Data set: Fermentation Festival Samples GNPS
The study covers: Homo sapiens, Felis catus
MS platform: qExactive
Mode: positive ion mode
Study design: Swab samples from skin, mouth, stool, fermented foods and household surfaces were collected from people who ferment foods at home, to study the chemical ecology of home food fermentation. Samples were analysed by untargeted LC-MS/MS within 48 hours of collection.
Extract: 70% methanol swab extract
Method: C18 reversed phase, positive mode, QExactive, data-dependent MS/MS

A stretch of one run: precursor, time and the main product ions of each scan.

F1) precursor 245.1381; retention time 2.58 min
125.096:100 189.112:57 245.138:40 171.101:29 227.127:26 107.086:16 135.080:9 153.091:8 143.107:7

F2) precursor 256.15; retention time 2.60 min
105.034:100 143.036:43 163.028:42 245.069:38 149.060:18 227.059:18 106.037:16 181.038:13 152.041:11 145.017:5

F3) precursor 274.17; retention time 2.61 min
233.078:100 251.087:35 248.010:27 133.086:19 221.993:11 251.060:11 105.034:11 221.116:9 223.092:8 102.068:8

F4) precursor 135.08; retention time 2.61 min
135.080:100 107.086:80 117.070:14 105.070:10 107.049:6 109.065:5 115.054:5 119.086:4

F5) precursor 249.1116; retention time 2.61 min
249.112:100 187.075:27 159.080:26 189.091:15 231.101:12 204.078:12 131.086:11 161.096:10 129.070:7 157.064:6

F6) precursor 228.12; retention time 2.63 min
149.060:100 105.034:32 126.100:16 125.096:9 190.116:9 152.115:4

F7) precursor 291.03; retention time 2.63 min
247.008:100 273.023:50 291.034:49 220.992:37 105.034:27 261.024:11 268.054:8 116.967:5 149.059:4

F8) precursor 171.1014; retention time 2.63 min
125.096:100 107.086:61 135.080:11 111.081:6 117.070:5 101.096:5

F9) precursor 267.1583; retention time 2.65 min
209.117:100 267.157:57 249.148:28 191.107:18 167.106:14 231.137:13 207.138:11 189.127:11 149.096:10 123.080:9

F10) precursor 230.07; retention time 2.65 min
105.034:100 197.012:36 163.028:29 149.060:16 215.022:14 207.054:13 179.001:8 110.105:8 181.038:6 145.017:5

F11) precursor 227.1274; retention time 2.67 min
227.127:100 125.096:49 189.112:23 171.101:15 107.086:9 135.080:7 109.101:6 153.091:4 121.101:2 163.112:2

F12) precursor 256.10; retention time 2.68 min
105.034:100 163.028:57 143.036:48 245.069:48 152.041:17 227.059:16 181.038:13 149.059:12 171.049:10 145.017:10

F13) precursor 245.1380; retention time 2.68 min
125.096:100 189.112:48 245.138:39 171.101:34 227.127:26 107.086:17 135.080:10 153.091:7 143.107:5 109.101:4

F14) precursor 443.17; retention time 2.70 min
291.034:100 273.023:87 233.078:76 149.060:74 247.008:22 105.034:18 187.008:12 339.091:9 295.101:7 303.070:5

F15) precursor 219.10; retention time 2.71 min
105.034:100 163.028:45 189.091:24 219.101:22 149.060:12 201.091:10 145.017:9 143.036:9 181.038:9 174.067:8

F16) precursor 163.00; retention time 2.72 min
139.982:100 116.966:31 105.034:11

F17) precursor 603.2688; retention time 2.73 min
415.163:100 245.069:81 263.080:52 227.058:10

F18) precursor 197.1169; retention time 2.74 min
133.101:100 151.112:45 109.101:44 105.070:29 161.096:27 107.086:26 179.106:20 137.096:11 197.117:11 123.117:10

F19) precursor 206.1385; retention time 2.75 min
189.112:100 125.096:68 171.101:43 153.091:7 143.107:7 107.086:6

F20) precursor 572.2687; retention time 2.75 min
167.070:100 193.086:33 163.075:26 181.086:11 355.153:11 233.117:7 323.127:6 161.060:5 179.070:5 151.075:5

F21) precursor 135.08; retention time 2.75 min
135.080:100 107.086:40 117.070:15 105.070:5 107.049:5 115.055:4 109.065:3

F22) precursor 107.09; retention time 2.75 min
105.070:100 105.045:11

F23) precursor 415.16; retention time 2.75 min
245.069:100 263.080:68 227.059:18 415.164:7 261.042:4

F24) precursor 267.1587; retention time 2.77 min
209.117:100 249.148:53 267.157:45 191.106:30 231.138:26 207.138:25 189.127:25 123.080:20 167.106:18 149.096:18

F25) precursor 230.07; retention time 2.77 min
105.034:100 197.012:33 163.028:27 149.060:16 215.022:15 207.054:13 110.105:10 179.001:10 181.038:6 109.101:6

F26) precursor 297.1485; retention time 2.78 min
133.065:100 237.091:60 107.049:50 279.137:48 211.075:34 131.049:30 199.075:20 261.127:19 223.075:17 132.057:15

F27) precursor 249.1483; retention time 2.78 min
249.146:100 187.075:33 159.080:28 161.096:27 129.052:22 189.127:21 189.091:19 191.106:19 231.138:18 231.101:18

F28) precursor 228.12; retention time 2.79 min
149.060:100 105.034:27

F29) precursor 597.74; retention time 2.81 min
205.086:100 173.059:39 217.085:32 167.070:29 423.169:27 235.096:20 190.062:9 330.110:6 401.158:5 181.049:5

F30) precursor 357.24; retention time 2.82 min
133.086:100 102.068:30 177.112:22 124.081:14 105.034:6 137.060:6 146.094:5 155.099:4 153.091:4 149.060:4

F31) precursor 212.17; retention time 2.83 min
150.063:100 106.037:43 105.034:27 149.060:24

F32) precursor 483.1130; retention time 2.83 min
149.060:100 291.034:12 273.023:11 105.034:11 247.008:8 361.075:5

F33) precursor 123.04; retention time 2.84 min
105.034:100 105.044:13

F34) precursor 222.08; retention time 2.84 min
105.034:100 191.076:35 149.060:21 147.050:18 207.050:14 165.061:9 199.045:9 181.035:8 103.024:4

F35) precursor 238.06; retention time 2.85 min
105.034:100 149.060:57 212.984:19 150.984:18 220.989:8 194.974:5 182.974:4

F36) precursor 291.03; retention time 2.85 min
247.008:100 291.034:50 273.023:49 220.992:38 105.034:29 261.023:11 116.966:6

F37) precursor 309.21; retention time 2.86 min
123.080:100 125.096:96 121.101:94 291.195:90 109.065:83 107.086:80 163.112:73 165.091:72 273.184:69 133.101:68

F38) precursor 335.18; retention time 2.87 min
335.182:100 105.034:25 230.070:16 267.053:9 207.054:9 251.125:4 163.027:4 149.060:3 197.012:3 317.171:3

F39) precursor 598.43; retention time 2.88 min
205.085:100 167.070:55 173.060:46 217.086:18 181.049:13 401.157:12 193.086:11

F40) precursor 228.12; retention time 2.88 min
149.060:100 105.034:26 122.105:23 223.075:17 164.115:16 136.120:10 121.102:9 146.104:8 140.115:8 205.065:5

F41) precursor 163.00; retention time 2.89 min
139.982:100 116.966:25 105.034:11 131.049:4

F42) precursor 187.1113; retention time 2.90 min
187.112:100 145.065:37 123.117:11 159.080:10 133.065:8 107.049:7 159.117:4 133.101:4 131.049:2 126.995:2

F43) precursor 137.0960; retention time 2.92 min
137.096:100 109.101:31 119.086:31 109.065:9 122.036:3

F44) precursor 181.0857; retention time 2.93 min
105.034:100 123.044:42 121.101:16 181.085:9 163.111:9 135.080:8 135.117:8 163.075:8 107.086:6 171.065:5

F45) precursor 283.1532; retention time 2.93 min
283.151:100 265.143:92 223.132:80 205.122:61 247.132:61 107.049:37 163.111:31 101.060:29 149.023:24 229.122:16

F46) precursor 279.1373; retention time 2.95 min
225.091:100 279.137:66 211.075:64 237.091:59 131.049:29 199.075:21 132.057:19 107.049:16 149.023:11 117.070:9

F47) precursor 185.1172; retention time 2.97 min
121.101:100 139.112:50 107.086:20 185.116:11 149.096:10 167.106:10 111.117:10 131.085:8 153.054:7 125.096:5

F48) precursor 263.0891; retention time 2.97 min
231.062:100 263.089:42 192.110:9 228.130:6 161.096:5 245.153:5 109.065:4

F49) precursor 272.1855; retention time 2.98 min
149.060:100 237.148:47 219.138:16 127.076:16 105.034:14 139.075:14 153.090:5 254.175:4 133.101:4 107.086:4

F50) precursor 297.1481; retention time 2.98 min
133.065:100 107.049:45 279.137:32 237.090:29 131.049:21 225.091:16 211.075:16 199.075:12 137.060:9 223.075:9

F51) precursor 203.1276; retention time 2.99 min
139.112:100 121.101:77 203.127:38 111.117:11 149.096:10 131.085:7 107.086:6 133.101:6 185.118:6 119.086:6

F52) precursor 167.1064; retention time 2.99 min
121.101:100 167.106:76 149.096:72 107.086:58 109.065:32 131.085:30 149.132:13 125.096:12 123.080:12 139.112:11

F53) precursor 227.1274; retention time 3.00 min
163.112:100 111.044:70 181.122:69 153.127:59 121.029:58 135.117:52 227.127:40 121.101:33 145.101:31 191.106:29

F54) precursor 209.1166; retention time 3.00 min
111.044:100 163.111:79 135.117:57 153.127:56 111.081:52 145.101:46 191.106:45 107.086:44 209.117:42 121.101:33

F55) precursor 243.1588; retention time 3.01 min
123.117:100 133.101:52 187.133:35 111.081:19 243.158:18 151.111:15 207.138:15 109.101:14 225.148:13 107.086:12

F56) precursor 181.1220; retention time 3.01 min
181.122:100 111.081:88 105.034:76 121.101:69 163.111:66 123.044:64 135.117:45 163.075:37 107.086:31 145.101:30

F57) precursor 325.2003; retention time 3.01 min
325.198:100 289.179:18 307.189:17 123.080:16 125.096:13 205.122:13 107.086:12 109.065:11 135.080:11 119.086:10

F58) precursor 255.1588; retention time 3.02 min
169.086:100 149.060:59 121.028:44 141.091:25 179.070:17 209.153:15 105.034:14 123.080:12 151.075:11 255.156:10

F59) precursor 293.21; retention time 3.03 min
107.086:100 123.080:95 147.117:86 153.091:79 275.200:79 125.096:76 119.086:75 135.117:72 149.096:72 133.101:66

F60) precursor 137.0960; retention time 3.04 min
137.096:100 109.101:49 119.086:36 109.065:8 107.086:3 117.070:3

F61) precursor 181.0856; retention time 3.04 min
105.034:100 123.044:84 121.101:15 163.111:10 135.117:10 135.080:9 163.075:8 181.086:7 111.081:6 171.065:6

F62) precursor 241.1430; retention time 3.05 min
241.143:100 139.112:60 121.101:51 203.128:38 194.943:14 123.117:11 223.133:11 107.086:9 137.096:9 149.096:9

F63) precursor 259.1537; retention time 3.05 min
139.112:100 203.128:71 121.101:68 259.154:37 185.117:12 149.096:11 111.117:10 241.143:8 107.086:7 167.107:6

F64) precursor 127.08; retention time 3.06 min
109.101:100 109.065:41

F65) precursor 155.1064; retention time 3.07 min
109.101:100 137.096:42 155.106:29 119.086:28 127.112:17 113.060:16 113.964:15 101.060:6 109.065:5 111.081:5

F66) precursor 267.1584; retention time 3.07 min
267.157:100 249.148:38 231.138:35 123.080:32 189.127:27 121.101:24 191.106:22 109.065:22 107.086:21 209.117:21

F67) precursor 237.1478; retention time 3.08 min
237.147:100 139.075:77 219.137:72 151.075:64 109.065:32 149.096:26 121.101:23 123.081:23 159.116:22 201.127:22

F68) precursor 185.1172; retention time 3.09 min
121.101:100 139.112:51 107.086:15 111.117:14 149.096:9 131.086:9 167.106:7 185.116:7

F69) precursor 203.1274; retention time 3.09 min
139.112:100 121.101:74 203.127:32 111.117:11 107.086:9 149.096:9 119.086:8 131.085:7 185.117:7 147.116:7

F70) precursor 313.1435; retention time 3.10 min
211.075:100 237.090:85 151.039:80 277.121:49 209.117:37 125.060:35 253.121:32 127.112:30 253.085:27 169.086:26

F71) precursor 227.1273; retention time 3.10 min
163.112:100 227.127:65 135.117:55 127.075:30 145.101:29 181.122:23 107.086:19 121.101:18 109.101:18 209.117:11

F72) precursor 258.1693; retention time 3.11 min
155.106:100 104.071:25 137.096:23 109.101:18 119.086:14 222.148:12 181.122:11 223.131:8 240.159:7 154.122:5

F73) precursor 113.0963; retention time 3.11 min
113.096:100 104.179:5

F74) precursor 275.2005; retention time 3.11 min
275.200:100 147.117:52 133.101:49 119.086:45 189.128:45 149.096:44 159.117:43 105.070:36 107.086:36 109.101:33

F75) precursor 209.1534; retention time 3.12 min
153.091:100 133.101:59 135.117:55 163.112:54 107.086:54 145.101:45 209.153:44 151.112:38 121.101:36 111.081:35

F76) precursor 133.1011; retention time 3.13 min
133.101:100 105.070:84 131.085:6

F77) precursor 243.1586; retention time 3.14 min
133.101:100 173.132:60 139.112:53 123.117:44 107.086:39 209.153:36 109.065:35 191.143:34 109.101:28 105.070:27

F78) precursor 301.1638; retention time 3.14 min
227.127:100 163.112:90 135.117:44 181.122:22 145.101:17 121.101:13 107.086:12 107.049:11 283.155:10 121.065:9

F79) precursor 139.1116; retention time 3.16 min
139.112:100 121.101:54 115.970:14 121.029:5 111.117:4

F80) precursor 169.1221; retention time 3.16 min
123.117:100 133.101:37 169.122:25 107.086:21 105.070:20 109.101:20 111.081:17 151.112:17 141.127:11 137.096:5

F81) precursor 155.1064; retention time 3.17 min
109.101:100 155.106:29 137.096:28 119.086:23 127.112:22 113.964:17 113.060:14 109.065:6 101.060:5 131.974:5

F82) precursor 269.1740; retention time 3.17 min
183.101:100 233.153:67 123.081:53 269.173:41 107.086:29 137.096:29 127.112:28 165.091:27 211.075:26 251.164:26

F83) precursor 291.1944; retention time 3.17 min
147.117:100 291.195:81 273.185:75 135.080:73 145.101:56 137.096:51 119.086:47 149.096:47 133.101:43 109.065:43

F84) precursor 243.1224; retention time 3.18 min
133.101:100 161.096:58 151.112:38 179.106:29 189.091:24 119.086:23 107.086:19 105.070:18 109.029:18 121.065:15

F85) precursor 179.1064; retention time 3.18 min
133.101:100 179.107:74 119.086:47 105.034:45 161.096:41 105.070:33 151.112:18 147.044:12 107.086:10 161.132:10

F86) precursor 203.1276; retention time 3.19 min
139.112:100 121.101:74 203.127:30 111.117:15 149.096:9 185.117:8 107.086:8 131.085:4

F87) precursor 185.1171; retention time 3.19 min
121.101:100 139.112:48 111.117:15 107.086:11 131.086:9 149.096:6 101.060:5

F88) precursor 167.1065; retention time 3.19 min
121.101:100 167.106:84 149.096:64 107.086:62 131.086:35 109.065:17 123.080:13 102.971:13 149.132:12 105.070:11

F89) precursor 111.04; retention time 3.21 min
111.081:100 111.044:35

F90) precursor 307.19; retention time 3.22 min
307.188:100 289.179:60 107.049:41 131.049:29 159.080:28 121.065:25 123.081:24 173.096:23 135.080:23 107.086:21

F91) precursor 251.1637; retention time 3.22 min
251.163:100 169.122:95 133.101:68 233.153:63 123.081:55 175.112:47 151.112:47 125.096:43 111.081:36 215.143:34

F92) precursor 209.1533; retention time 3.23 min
135.117:100 163.112:98 145.101:85 107.086:81 151.112:61 121.101:46 133.101:46 149.060:40 119.086:38 121.065:38

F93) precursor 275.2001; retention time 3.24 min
275.200:100 133.101:46 147.117:41 119.086:34 105.070:31 145.101:23 257.189:22 189.127:21 159.117:19 107.086:19

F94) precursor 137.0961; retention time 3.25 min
137.096:100 109.101:34 119.086:22 109.065:15 122.036:3 107.085:3 119.049:2 122.072:2

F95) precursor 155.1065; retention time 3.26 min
109.101:100 137.096:31 155.107:30 119.086:30 127.112:26 113.964:18 113.060:16 101.060:9 109.065:6 111.081:4

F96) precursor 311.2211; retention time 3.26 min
125.096:100 107.086:89 275.200:82 127.112:79 123.080:70 189.127:62 155.106:58 193.158:54 175.148:53 109.101:52

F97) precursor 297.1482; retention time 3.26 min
133.065:100 225.091:65 107.049:53 137.060:52 135.044:47 279.137:35 144.093:18 297.144:16 227.106:13 119.049:13

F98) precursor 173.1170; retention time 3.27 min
155.106:100 109.101:71 137.096:46 119.086:32 150.014:15 105.034:13 113.060:13 131.086:11 122.020:9 127.112:8

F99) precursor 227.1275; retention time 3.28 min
163.112:100 227.127:70 135.117:59 145.101:28 107.086:20 181.122:18 121.101:16 109.101:11 119.086:9 123.081:7

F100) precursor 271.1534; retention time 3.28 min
133.101:100 151.112:62 109.101:46 107.086:29 271.153:21 105.070:17 253.143:14 123.117:13 225.060:9 235.132:9
